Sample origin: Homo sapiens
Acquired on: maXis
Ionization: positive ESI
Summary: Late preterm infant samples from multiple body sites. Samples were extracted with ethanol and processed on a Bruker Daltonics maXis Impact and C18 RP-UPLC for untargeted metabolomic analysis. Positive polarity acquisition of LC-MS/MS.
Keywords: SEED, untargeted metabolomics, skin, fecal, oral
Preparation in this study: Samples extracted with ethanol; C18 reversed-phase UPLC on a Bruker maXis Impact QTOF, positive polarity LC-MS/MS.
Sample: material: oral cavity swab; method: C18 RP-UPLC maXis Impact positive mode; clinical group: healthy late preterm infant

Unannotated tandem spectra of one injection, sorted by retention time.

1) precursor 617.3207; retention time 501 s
(617.320 100)
(561.258 10)
(558.028 13)
(540.017 28)
(478.000 12)
(476.001 8)
(393.977 9)
(389.180 13)
(331.099 8)
(315.104 31)
(275.034 8)
(269.141 27)
(259.039 13)
(179.070 10)

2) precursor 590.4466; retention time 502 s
(588.430 73)
(587.431 100)
(533.258 63)
(397.227 87)
(379.213 73)
(265.125 35)
(227.095 42)
(209.061 49)
(189.042 42)
(180.994 68)
(175.136 62)
(143.036 57)
(117.093 85)
(87.046 45)

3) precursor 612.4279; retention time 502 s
(612.429 100)
(610.352 2)
(609.927 2)
(609.345 3)
(389.259 2)
(389.177 2)
(315.103 4)
(283.269 1)
(269.143 3)
(265.126 2)
(180.994 4)
(179.072 3)
(175.137 2)
(117.093 2)

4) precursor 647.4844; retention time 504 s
(647.486 51)
(338.116 11)
(337.112 100)

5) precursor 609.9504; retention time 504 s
(607.401 37)
(563.388 49)
(505.348 46)
(447.303 64)
(389.259 58)
(331.216 53)
(313.210 37)
(233.183 48)
(199.002 35)
(180.993 89)
(175.136 100)
(155.071 30)
(117.093 89)
(99.012 39)

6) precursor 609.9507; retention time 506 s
(607.425 35)
(606.908 60)
(606.405 34)
(563.389 49)
(551.339 46)
(447.304 45)
(389.259 100)
(337.116 45)
(233.181 31)
(180.996 45)
(175.134 50)
(157.105 33)
(117.092 68)
(81.034 30)

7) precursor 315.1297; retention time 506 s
(150.066 11)
(149.063 100)
(105.036 37)

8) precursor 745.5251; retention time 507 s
(745.524 100)
(743.505 1)
(337.113 1)
(311.297 1)
(310.286 2)
(309.282 1)
(261.116 1)

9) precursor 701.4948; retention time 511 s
(701.497 100)
(699.439 1)
(439.384 3)
(365.147 3)
(349.065 2)
(337.108 2)
(311.293 2)
(310.287 2)
(309.287 2)
(184.076 10)
(133.089 1)

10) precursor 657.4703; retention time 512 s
(657.468 100)
(655.387 1)
(611.407 1)
(339.119 2)
(338.113 2)
(337.113 2)
(311.295 3)
(310.289 2)

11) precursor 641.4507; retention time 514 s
(641.449 100)
(639.897 1)
(639.438 2)
(638.435 1)
(563.388 2)
(505.351 2)
(447.306 2)
(337.111 5)
(326.212 1)
(325.206 6)
(297.294 1)
(175.137 2)
(157.108 1)
(117.095 5)

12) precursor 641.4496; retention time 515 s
(641.449 100)
(622.434 1)
(563.387 1)
(505.346 1)
(447.303 2)
(389.263 1)
(337.109 3)
(325.203 4)
(297.285 2)
(233.180 2)
(186.129 1)
(175.136 2)
(117.095 2)
(115.076 1)
